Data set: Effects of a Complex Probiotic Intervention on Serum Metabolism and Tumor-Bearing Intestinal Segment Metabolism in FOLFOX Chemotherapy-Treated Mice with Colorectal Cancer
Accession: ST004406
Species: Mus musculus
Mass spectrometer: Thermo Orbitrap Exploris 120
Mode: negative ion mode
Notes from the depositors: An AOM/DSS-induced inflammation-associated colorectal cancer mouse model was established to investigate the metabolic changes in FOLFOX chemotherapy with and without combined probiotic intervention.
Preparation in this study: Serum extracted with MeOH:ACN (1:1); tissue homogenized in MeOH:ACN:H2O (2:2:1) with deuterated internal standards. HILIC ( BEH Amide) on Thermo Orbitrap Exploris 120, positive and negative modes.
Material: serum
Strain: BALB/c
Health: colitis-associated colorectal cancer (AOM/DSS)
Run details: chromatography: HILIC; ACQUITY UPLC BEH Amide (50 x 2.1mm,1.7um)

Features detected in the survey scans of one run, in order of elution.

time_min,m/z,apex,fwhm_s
3.31,576.996,8.9e5,7
3.31,291.006,8.8e5,7
3.31,483.043,5.0e5,6
3.31,472.002,4.6e5,7
3.31,96.756,3.9e5,4
3.32,1161.995,1.0e6,4
3.32,100.334,9.7e5,3
3.32,1168.359,8.9e5,3
3.32,1152.722,8.0e5,4
3.32,88.672,6.6e5,4
3.32,1141.361,6.5e5,4
3.32,116.972,4.9e5,7
3.32,783.022,4.8e5,5
3.32,731.009,4.7e5,6
3.32,117.258,4.6e5,4
3.32,717.992,4.3e5,7
3.32,417.036,3.9e5,7
3.32,86.667,3.8e5,4
3.32,647.048,2.8e5,7
3.33,97.672,1.6e6,4
3.33,756.539,1.6e6,4
3.33,673.025,1.6e6,7
3.33,455.012,1.5e6,7
3.33,79.560,1.2e6,5
3.33,1105.701,1.1e6,3
3.33,619.017,1.1e6,7
3.33,106.783,1.0e6,3
3.33,1187.704,7.8e5,3
3.33,109.445,7.8e5,5
3.33,826.013,7.4e5,5
3.33,1097.716,7.3e5,3
3.33,1070.381,7.1e5,3
3.33,115.895,5.8e5,3
3.33,101.024,5.5e5,15
3.33,94.447,5.4e5,4
3.33,89.891,5.2e5,3
3.33,102.227,4.9e5,3
3.33,103.558,4.8e5,3
3.33,99.003,4.7e5,5
3.33,95.778,3.6e5,3
3.34,1161.492,1.8e6,5
3.34,82.111,1.3e6,6
3.34,91.222,1.1e6,5
3.34,85.335,6.2e5,4
3.34,77.555,4.9e5,5
3.34,124.001,4.5e5,7
3.34,118.557,4.2e5,4
3.34,565.046,4.2e5,5
3.34,73.029,3.8e5,9
3.34,76.256,3.7e5,8
3.34,444.983,3.1e5,7
3.35,874.483,1.9e6,6
3.35,1038.487,1.9e6,5
3.35,72.999,1.6e6,7
3.35,915.985,1.2e6,5
3.35,1091.470,9.7e5,5
3.35,1080.491,4.3e5,4
3.35,635.005,4.2e5,5
3.35,554.010,3.4e5,5
3.36,628.475,1.6e6,5
3.36,1143.951,1.5e6,3
3.36,373.009,1.4e6,7
3.36,575.493,1.3e6,7
3.36,1173.472,1.3e6,5
3.36,1102.949,1.2e6,3
3.36,1009.469,1.2e6,5
3.36,886.464,1.2e6,7
3.36,141.028,1.1e6,5
3.36,533.990,1.1e6,5
3.36,770.974,1.0e6,3
3.36,1050.470,1.0e6,3
3.36,141.002,9.6e5,7
3.36,942.994,9.3e5,7
3.36,485.001,8.0e5,7
3.36,1021.447,7.4e5,3
3.36,811.976,7.0e5,6
3.36,1062.451,6.2e5,3
3.36,82.003,4.9e5,7
3.36,677.492,4.0e5,7
3.36,608.987,3.1e5,3
3.37,635.988,1.9e6,4
3.37,1061.948,1.8e6,3
3.37,688.971,1.8e6,3
3.37,938.944,1.8e6,3
3.37,729.972,1.8e6,4
3.37,594.987,1.6e6,4
3.37,979.945,1.6e6,3
3.37,1020.947,1.5e6,3
3.37,1032.926,1.5e6,3
3.37,676.990,1.4e6,3
3.37,845.462,1.4e6,3
3.37,127.001,1.4e6,9
3.37,856.941,1.4e6,3
3.37,804.461,1.3e6,3
3.37,950.924,1.3e6,4
3.37,968.466,1.2e6,4
3.37,1073.928,1.2e6,2
3.37,763.459,1.1e6,5
3.37,1114.931,1.1e6,3
3.37,1155.933,1.0e6,3
3.37,966.955,1.0e6,4
3.37,939.446,9.9e5,3
3.37,553.985,9.8e5,3
3.37,782.954,8.6e5,3
3.37,587.474,8.4e5,4
3.37,730.474,6.8e5,3
3.37,898.443,6.7e5,3
3.37,636.491,5.9e5,3
3.37,1048.959,5.9e5,4
3.37,980.448,5.7e5,3
3.37,857.444,5.6e5,3
3.37,595.489,5.3e5,3
3.37,783.457,3.4e5,3
3.38,647.969,1.7e6,4
3.38,815.940,1.4e6,4
3.38,774.938,1.0e6,3
3.38,884.953,9.7e5,5
3.38,909.923,9.2e5,3
3.38,733.937,7.6e5,4
3.38,802.951,7.3e5,4
3.38,991.926,7.2e5,3
3.38,816.441,6.3e5,3
3.38,389.999,6.3e5,8
3.38,681.456,5.6e5,4
3.38,835.936,4.9e5,3
3.38,648.472,3.6e5,3
3.38,1044.910,3.6e5,3
3.38,876.938,3.1e5,3
3.38,822.976,2.8e5,3
3.39,252.045,1.4e6,2
3.39,606.968,1.3e6,5
3.39,545.971,1.0e6,4
3.39,639.954,1.0e6,5
3.39,173.017,8.8e5,2
3.39,868.921,8.3e5,4
3.39,565.967,7.0e5,5
3.39,700.952,6.2e5,4
3.39,456.044,5.2e5,3
3.39,179.055,5.1e5,5
3.39,538.046,5.0e5,3
3.39,522.015,4.9e5,3
3.39,119.016,4.2e5,5
3.39,816.933,2.1e5,3
3.39,929.919,2.1e5,2
3.39,337.235,2.0e5,5
3.40,458.073,1.7e6,3
3.40,376.070,1.6e6,3
3.40,450.978,1.5e6,7
3.40,540.076,1.2e6,3
3.40,130.062,1.2e6,3
3.40,294.067,8.9e5,2
3.40,728.043,8.7e5,2
3.40,622.079,8.0e5,2
3.40,646.039,7.2e5,3
3.40,604.016,6.6e5,5
3.40,562.058,5.8e5,2
3.40,374.041,4.2e5,3
3.40,720.947,4.1e5,5
3.40,753.933,3.2e5,3
3.40,921.905,2.9e5,2
3.40,712.931,2.8e5,4
3.40,974.884,2.7e5,3
3.40,155.032,2.2e5,5
3.40,210.035,1.9e5,3
3.40,566.468,1.9e5,3
3.41,598.953,1.1e6,5
3.41,480.055,6.3e5,3
3.41,234.046,6.1e5,3
3.41,659.950,5.8e5,3
3.41,398.052,5.7e5,3
3.41,316.049,5.7e5,3
3.41,786.919,5.6e5,4
3.41,564.037,4.3e5,3
3.41,152.043,4.3e5,2
3.41,618.949,3.5e5,5
3.41,671.931,2.3e5,5
3.41,892.883,2.1e5,5
3.41,880.903,2.0e5,3
3.41,524.965,1.7e5,4
3.41,839.902,1.4e5,3
3.43,172.957,1.4e6,3
3.43,196.993,4.3e5,3
3.43,704.916,4.1e5,6
3.43,280.235,4.0e5,29
3.43,638.945,3.4e5,6
3.43,651.935,2.9e5,4
3.43,577.946,2.6e5,4
3.43,610.933,2.5e5,6
3.43,130.050,2.1e5,3
3.43,798.899,2.0e5,3
3.43,94.980,1.5e5,3
3.43,75.008,1.4e5,3
3.43,536.946,1.3e5,5
3.43,746.420,1.2e5,3
3.43,765.915,1.2e5,3
3.43,195.050,1.2e5,8
3.43,143.034,1.1e5,9
3.43,578.448,8.6e4,3
3.43,283.067,7.9e4,3
3.43,147.946,7.6e4,3
3.43,611.435,6.9e4,4
3.44,368.975,9.2e5,7
3.44,516.950,4.7e5,7
3.44,116.071,3.3e5,9
3.44,130.087,2.6e5,10
3.44,103.040,2.5e5,7
3.44,622.914,2.5e5,7
3.44,101.980,2.3e5,6
3.44,630.929,1.8e5,5
3.44,569.932,1.6e5,6
3.44,683.911,1.5e5,5
3.44,757.898,1.5e5,5
3.44,851.882,1.3e5,4
3.44,663.915,1.3e5,7
3.44,826.912,1.3e5,4
3.44,744.910,1.2e5,5
3.44,114.056,1.2e5,7
3.44,277.216,1.1e5,13
3.44,998.849,1.1e5,3
3.44,100.985,9.2e4,5
3.44,662.906,8.8e4,5
3.44,241.216,8.6e4,12
3.44,125.899,7.1e4,12
3.44,654.890,6.8e4,5
3.44,916.845,6.3e4,6
3.44,1022.809,5.8e4,5
3.45,286.973,5.5e5,7
3.45,434.947,3.4e5,6
3.45,556.942,1.7e5,6
3.45,474.939,1.6e5,5
3.45,728.877,1.5e5,5
3.45,834.841,1.4e5,4
3.45,589.928,1.2e5,5
3.45,716.897,1.2e5,5
3.45,601.908,1.2e5,4
3.45,191.019,1.0e5,4
3.45,581.912,1.0e5,5
3.45,528.931,9.5e4,5
3.45,769.879,9.2e4,6
3.45,295.227,7.8e4,12
3.45,646.875,7.7e4,4
3.45,593.893,7.7e4,3
3.45,162.048,7.7e4,11
3.45,580.903,6.7e4,6
3.45,940.807,6.1e4,6
3.45,548.926,6.0e4,7
3.45,725.415,5.8e4,3
3.45,981.809,5.8e4,4
3.46,220.118,1.0e6,3
3.46,146.082,4.1e5,3
3.46,204.970,3.5e5,7
3.46,352.944,2.6e5,7
3.46,201.025,2.4e5,13
3.46,183.027,2.0e5,3
3.46,429.036,1.8e5,3
3.46,347.032,1.7e5,3
3.46,302.121,1.6e5,3
3.46,270.941,1.4e5,6
3.46,540.911,1.3e5,5
3.46,642.910,1.1e5,5
3.46,182.988,1.1e5,8
3.46,392.937,1.1e5,5
3.46,634.894,8.5e4,3
3.46,310.934,7.9e4,5
3.46,132.868,6.7e4,6
3.46,793.840,5.6e4,3
3.46,262.954,5.4e4,8
3.46,740.859,4.9e4,3
3.46,254.220,4.8e4,10
3.46,707.873,4.7e4,6
3.46,203.093,4.3e4,4
3.46,623.416,3.6e4,6
3.46,149.046,3.5e4,10
3.47,736.894,8.2e4,6
3.47,223.081,4.7e4,9
3.47,1042.807,4.0e4,3
3.47,162.982,3.3e4,4
3.47,127.897,3.1e4,3
3.47,1063.813,2.9e4,5
3.47,307.263,2.8e4,9
3.48,217.002,6.6e5,26
3.48,216.087,7.8e4,3
3.48,188.939,4.8e4,4
3.48,993.789,3.0e4,5
3.48,883.861,2.8e4,5
3.49,337.093,1.1e5,3
3.49,285.270,3.8e4,22
3.49,228.931,3.6e4,5
3.49,734.438,2.2e4,4
3.49,158.988,2.0e4,8
3.52,286.059,1.6e6,3
3.52,239.076,5.4e5,3
3.52,368.062,3.5e5,3
3.52,679.918,2.9e4,6
3.52,378.240,2.0e4,14
3.53,173.081,1.2e5,3
3.53,173.092,9.2e4,5
3.53,321.146,3.2e4,12
3.54,341.108,4.3e5,3
3.54,121.029,4.1e5,4
3.54,249.996,3.7e5,3
3.54,404.103,1.7e5,3
3.54,401.129,1.5e5,3
3.54,259.129,3.3e4,6
3.56,290.019,5.5e5,3
3.56,626.936,2.4e4,7
3.56,650.898,2.1e4,7
3.56,632.417,2.0e4,3
3.57,565.939,2.5e4,7
3.57,647.941,2.1e4,6
3.57,511.995,2.0e4,11
3.58,466.953,3.6e4,15
3.58,495.964,3.5e4,15
3.58,696.930,3.2e4,12
3.58,659.921,2.3e4,6
3.58,524.938,1.9e4,10
3.60,712.963,2.0e4,7
3.60,617.959,2.0e4,9
3.61,224.023,1.1e5,3
3.61,225.064,1.0e5,3
3.61,299.100,9.2e4,3
3.61,971.486,5.3e4,3
3.61,970.478,2.6e4,2
3.61,568.975,2.5e4,13
3.61,532.926,2.4e4,11
3.61,172.072,2.1e4,3
3.61,638.889,2.1e4,6
3.61,572.917,1.9e4,6
3.62,614.929,4.2e4,12
3.62,162.939,4.0e4,13
3.62,173.009,3.9e4,4
3.62,577.969,3.1e4,8
3.62,654.920,2.4e4,12
3.62,634.031,2.2e4,9
3.62,390.000,2.2e4,11
3.64,108.093,5.5e4,3
3.64,159.066,4.9e4,4
3.64,630.959,4.8e4,10
3.64,146.958,3.9e4,15
3.65,337.094,2.5e5,2
3.65,657.320,9.0e4,3
3.65,336.098,6.0e4,2
3.66,150.031,7.3e4,4
3.66,345.068,4.5e4,5
3.66,601.019,4.2e4,6
3.66,683.022,4.1e4,6
3.66,105.038,2.1e4,3
3.66,706.983,2.0e4,5
3.66,698.995,1.9e4,6
3.67,147.963,4.2e4,40
3.67,743.043,3.8e4,6
3.67,445.130,2.7e4,6
3.67,187.061,2.4e4,3
3.67,765.024,2.2e4,6
3.67,767.004,2.0e4,4
3.69,115.003,2.5e5,3
3.69,519.016,2.8e4,5
3.69,167.931,2.6e4,13
3.69,266.088,2.6e4,18
3.69,616.993,2.3e4,6
3.70,661.040,7.3e4,6
3.70,579.037,6.2e4,6
3.70,577.058,5.1e4,6
3.70,313.930,4.1e4,15
3.70,497.034,3.6e4,6
3.70,747.088,3.3e4,5
3.70,595.011,2.9e4,5
3.70,663.106,2.8e4,4
3.70,267.072,2.5e4,9
3.70,437.013,2.0e4,5
3.70,769.069,2.0e4,4
3.70,289.039,2.0e4,5
3.70,229.043,1.9e4,10
3.70,723.126,1.9e4,4
3.71,413.052,1.0e5,10
3.71,249.046,1.0e5,6
3.71,495.055,8.7e4,6
3.71,391.070,8.2e4,7
3.71,473.073,8.0e4,8
3.71,331.049,7.0e4,10
3.71,104.035,6.1e4,4
3.71,477.118,5.1e4,8
3.71,559.121,4.6e4,4
3.71,499.100,3.7e4,4
3.71,677.013,3.6e4,5
3.71,395.115,3.5e4,6
3.71,371.042,3.4e4,8
3.71,418.119,3.2e4,5
3.71,429.026,3.0e4,12
3.71,665.085,2.8e4,3
3.71,641.124,2.7e4,3
3.71,637.079,2.5e4,5
3.71,453.044,2.4e4,5
3.73,309.067,4.9e4,8
3.73,593.032,1.9e4,5
3.74,118.050,1.6e6,2
3.74,367.104,1.5e5,4
3.74,215.032,1.4e5,3
3.74,487.177,8.2e4,4
3.74,249.015,7.0e4,10
